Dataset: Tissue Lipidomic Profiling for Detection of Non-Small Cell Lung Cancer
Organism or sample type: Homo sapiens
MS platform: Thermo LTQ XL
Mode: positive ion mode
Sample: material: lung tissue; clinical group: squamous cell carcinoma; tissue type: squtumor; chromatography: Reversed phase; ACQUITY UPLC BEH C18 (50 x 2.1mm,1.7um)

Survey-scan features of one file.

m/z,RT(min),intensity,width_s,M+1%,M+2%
806.6478,13.49,3.9e6,9,54,-
822.6352,13.49,3.5e6,34,-,-
721.5944,13.49,2.9e6,31,-,-
654.5665,13.49,2.6e6,8,-,-
904.5897,13.49,1.6e6,17,54,-
508.5451,13.49,1.3e6,18,-,-
678.6493,13.49,1.0e6,12,-,-
656.5698,13.49,9.7e5,10,-,-
275.2580,13.49,7.4e5,7,-,-
593.5972,13.51,6.1e6,7,-,-
794.6049,13.51,5.6e6,36,-,-
622.6137,13.51,5.1e6,10,43,-
818.5922,13.51,5.0e6,32,-,-
770.6056,13.51,3.1e6,28,51,-
745.5567,13.51,2.6e6,34,-,-
680.5812,13.51,2.5e6,12,54,-
1122.7880,13.51,2.4e6,8,83,-
633.5794,13.51,2.2e6,12,56,-
876.6484,13.51,1.4e6,10,-,-
916.6766,13.51,1.3e6,17,-,-
599.5029,13.51,1.2e6,25,-,-
928.7134,13.51,1.2e6,9,63,-
785.5896,13.51,8.7e5,15,-,-
754.6153,13.51,7.8e5,7,-,-
651.6489,13.51,7.5e5,13,-,-
970.7219,13.51,7.2e5,9,-,-
796.6204,13.53,6.5e6,32,-,-
858.6366,13.53,6.1e6,9,58,-
770.5662,13.53,5.7e6,36,-,-
760.6396,13.53,2.4e6,23,-,-
836.7012,13.53,1.8e6,8,-,-
706.5977,13.53,1.4e6,9,-,-
613.5575,13.53,1.3e6,29,-,-
838.6706,13.53,1.2e6,17,-,-
592.6014,13.53,1.2e6,9,-,-
686.5727,13.53,1.1e6,38,-,-
862.6322,13.53,1.1e6,18,-,-
1154.8128,13.53,1.0e6,8,-,-
687.6276,13.53,1.0e6,6,-,-
726.5400,13.53,1.0e6,29,-,-
630.5533,13.53,1.0e6,31,-,-
652.5873,13.53,8.9e5,8,-,-
813.6185,13.55,6.8e6,24,-,-
673.5744,13.55,3.9e6,8,55,-
804.6455,13.55,3.5e6,14,74,-
695.5576,13.55,3.4e6,16,-,-
745.5927,13.55,3.3e6,24,-,-
655.5669,13.55,2.6e6,15,-,-
661.6108,13.55,2.6e6,8,51,-
389.3049,13.55,1.2e6,13,-,-
751.5466,13.55,1.1e6,31,-,-
367.3359,13.55,6.2e5,13,-,-
596.5977,13.57,5.3e6,12,39,-
764.6059,13.57,4.3e6,36,-,-
844.6085,13.57,3.8e6,31,-,-
832.6192,13.57,3.7e6,9,-,-
776.5595,13.57,3.4e6,30,56,-
898.6524,13.57,2.5e6,12,60,-
906.6915,13.57,2.1e6,8,-,-
650.6074,13.57,1.5e6,16,-,-
896.6350,13.57,1.3e6,21,-,-
842.7111,13.57,1.1e6,15,-,-
839.5629,13.57,8.1e5,10,-,-
986.7483,13.57,7.7e5,9,-,-
703.5737,13.57,7.6e5,9,-,-
917.6787,13.57,6.1e5,6,-,-
850.6678,13.59,6.3e6,27,66,-
719.5419,13.59,1.1e6,36,-,-
512.1975,13.59,1.0e6,5,-,-
789.5459,13.59,8.8e5,7,-,-
899.7290,13.59,8.5e5,5,-,-
104.1155,13.59,8.2e5,32,-,-
720.5888,13.61,5.6e6,32,-,-
742.6341,13.61,3.0e6,14,-,-
960.7339,13.61,2.6e6,10,85,-
996.7396,13.61,1.8e6,6,57,-
812.5431,13.61,1.4e6,39,-,-
859.7265,13.61,1.4e6,12,76,-
200.4181,13.61,1.1e6,7,-,-
590.5866,13.63,6.1e6,10,39,-
823.6683,13.63,5.2e6,8,-,-
640.6224,13.63,3.0e6,12,51,68
900.6819,13.63,1.7e6,12,65,-
674.6075,13.63,1.5e6,15,-,-
692.6646,13.63,1.4e6,13,-,-
366.1393,13.63,1.2e6,8,-,-
688.6191,13.63,9.3e5,8,-,-
643.5266,13.63,8.3e5,15,-,-
279.2317,13.63,7.0e5,8,-,-
664.6231,13.64,6.8e6,12,51,-
442.4000,13.64,1.2e6,25,-,-
548.5403,13.64,1.1e6,30,-,-
709.6447,13.64,1.0e6,27,-,-
732.6132,13.64,8.3e5,5,-,-
944.7092,13.66,7.1e6,9,58,-
660.6281,13.66,4.1e6,10,56,-
702.5429,13.66,3.8e6,43,45,-
882.6923,13.66,3.5e6,12,64,-
840.5752,13.66,2.6e6,27,45,-
796.6660,13.66,2.0e6,8,-,-
723.5106,13.66,1.2e6,23,-,-
712.6090,13.66,7.9e5,13,-,-
132.1019,13.66,6.9e5,13,-,-
812.6940,13.68,4.5e6,7,-,-
656.5948,13.68,3.0e6,14,-,-
696.5618,13.68,1.7e6,15,-,-
522.5973,13.68,1.0e6,23,-,-
740.6306,13.68,9.3e5,14,-,-
686.6059,13.68,9.1e5,6,-,-
684.5688,13.68,8.5e5,9,-,-
269.2110,13.68,8.2e5,7,-,-
630.5792,13.68,7.9e5,8,-,-
638.6079,13.70,5.5e6,9,34,-
771.5710,13.70,2.2e6,31,-,-
788.5416,13.70,1.5e6,36,-,-
577.5189,13.70,1.2e6,23,-,-
636.5555,13.70,1.2e6,30,-,-
634.5405,13.70,1.1e6,25,-,-
660.5557,13.70,1.0e6,32,-,-
604.5373,13.70,8.0e5,10,-,-
339.2890,13.72,7.1e6,9,30,-
619.5268,13.72,6.2e6,8,53,-
614.5716,13.72,5.7e6,8,47,-
313.2734,13.72,5.2e6,10,24,-
367.3206,13.72,4.2e6,8,25,-
623.5603,13.72,2.1e6,8,-,-
669.5422,13.72,1.7e6,16,-,-
1162.8174,13.72,1.3e6,8,-,-
735.6595,13.72,7.9e5,16,-,-
341.3047,13.74,6.8e6,10,25,-
764.6395,13.74,6.6e6,42,52,-
732.5867,13.74,5.5e6,9,51,-
661.5159,13.74,4.9e6,8,51,-
631.5654,13.74,4.7e6,9,42,-
990.7444,13.74,3.7e6,8,63,-
1118.7923,13.74,3.3e6,7,70,-
780.6331,13.74,2.8e6,20,-,-
579.5342,13.74,2.5e6,8,56,-
861.6473,13.74,2.1e6,17,-,-
687.5314,13.74,2.1e6,7,-,-
126.3096,13.74,1.5e6,6,-,-
743.6366,13.74,1.5e6,14,-,-
722.6473,13.74,1.3e6,22,-,-
566.5509,13.74,1.2e6,23,-,-
126.4211,13.74,1.0e6,7,-,-
678.6034,13.74,7.5e5,6,-,-
671.5580,13.76,7.4e6,8,56,-
122.0813,13.76,6.6e6,16,-,-
780.6686,13.76,5.7e6,6,61,-
654.6152,13.76,3.3e6,6,-,-
690.6857,13.76,2.8e6,6,59,-
636.6225,13.76,2.6e6,17,-,-
406.3290,13.76,2.5e6,13,-,-
824.6977,13.76,2.1e6,8,55,-
618.6139,13.76,1.8e6,17,-,-
667.5273,13.76,1.5e6,13,-,-
736.6076,13.76,1.2e6,39,-,-
733.6451,13.76,1.1e6,36,-,-
279.1590,13.76,1.0e6,42,-,-
830.7078,13.78,7.7e6,9,-,-
684.6493,13.78,6.3e6,7,46,-
814.5589,13.78,1.9e6,53,-,-
752.6379,13.78,1.8e6,47,-,-
269.2261,13.78,1.7e6,8,-,-
657.5795,13.78,1.4e6,26,-,-
1158.7837,13.78,1.4e6,12,-,-
365.3050,13.78,1.1e6,9,-,-
684.2027,13.78,7.8e5,30,-,-
738.6233,13.80,4.5e6,44,-,-
832.6732,13.80,3.8e6,10,-,-
860.6456,13.80,3.5e6,17,-,-
102.2998,13.80,3.1e6,7,-,-
805.7047,13.80,2.2e6,7,-,-
996.7326,13.80,2.1e6,6,65,-
1000.7639,13.80,1.9e6,12,97,-
658.6462,13.80,1.8e6,12,45,-
102.4112,13.80,1.8e6,6,-,-
781.6354,13.80,1.4e6,32,-,-
761.6203,13.80,1.3e6,10,-,-
734.6004,13.80,1.1e6,9,-,-
651.5668,13.80,1.0e6,20,-,-
908.7077,13.80,9.8e5,9,-,-
723.6587,13.80,8.9e5,14,-,-
686.5845,13.82,5.2e6,29,61,-
956.7376,13.82,3.9e6,10,77,-
108.3039,13.82,1.2e6,6,-,-
610.1849,13.84,1.0e6,17,-,-
157.6521,13.84,9.2e5,9,-,-
108.4154,13.84,8.3e5,8,-,-
162.1546,13.86,1.5e6,9,-,-
184.0775,13.86,7.4e5,12,-,-
162.4055,13.86,6.5e5,8,-,-
159.0416,13.88,2.9e6,14,-,-
204.1728,13.88,1.9e6,10,-,-
815.0521,13.88,1.9e6,8,79,-
817.3355,13.88,1.2e6,10,-,-
102.4111,13.88,9.1e5,10,-,-
264.2682,13.90,7.7e6,15,23,-
707.6831,13.90,6.6e6,21,-,-
203.9221,13.90,4.1e6,12,-,-
